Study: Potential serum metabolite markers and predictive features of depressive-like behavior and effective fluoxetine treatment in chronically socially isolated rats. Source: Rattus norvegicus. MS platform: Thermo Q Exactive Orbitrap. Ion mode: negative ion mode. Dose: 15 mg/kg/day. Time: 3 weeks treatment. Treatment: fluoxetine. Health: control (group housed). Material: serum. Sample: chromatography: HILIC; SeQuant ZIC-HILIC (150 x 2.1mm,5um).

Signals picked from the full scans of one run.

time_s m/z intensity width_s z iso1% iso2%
1209 188.973 9.3e4 36 - - -
1209 242.944 7.1e4 50 - - -
1209 164.928 5.5e4 46 - - -
1209 89.034 4.2e4 26 - - -
1209 320.886 4.2e4 50 - - -
1209 348.940 3.8e4 30 - - -
1209 191.947 2.9e4 53 - - -
1209 372.901 2.1e4 26 - - -
1209 166.925 1.9e4 30 - - -
1209 416.928 1.7e4 36 - - -
1209 208.954 1.7e4 53 - - -
1209 310.931 1.4e4 69 - - -
1209 112.983 1.2e4 69 - - -
1209 392.967 1.2e4 43 - - -
1209 434.871 1.2e4 17 - - -
1209 460.954 1.1e4 33 - - -
1209 130.876 1.1e4 46 - - -
1209 182.947 1.1e4 36 - - -
1209 193.878 1.0e4 36 - - -
1209 150.955 9.9e3 40 - - -
1212 126.937 3.6e5 33 - - -
1212 172.831 3.1e4 33 - - -
1212 130.967 2.0e4 36 - - -
1212 174.967 1.2e4 36 - - -
1212 232.998 9.6e3 30 - - -
1212 388.874 9.0e3 63 - - -
1212 484.915 8.9e3 36 - - -
1216 174.963 1.8e4 50 - - -
1216 235.973 1.3e4 53 - - -
1219 170.834 6.0e4 33 - - -
1219 286.970 3.7e4 69 - - -
1219 168.837 3.4e4 36 - - -
1219 330.996 1.9e4 92 - - -
1219 174.830 1.2e4 17 - - -
1219 94.982 8.5e3 179 - - -
1222 126.032 1.9e4 462 - - -
1222 77.016 1.3e4 23 - - -
1222 112.991 1.3e4 59 - - -
1225 130.959 8.9e3 40 - - -
1229 94.040 8.6e3 17 - - -
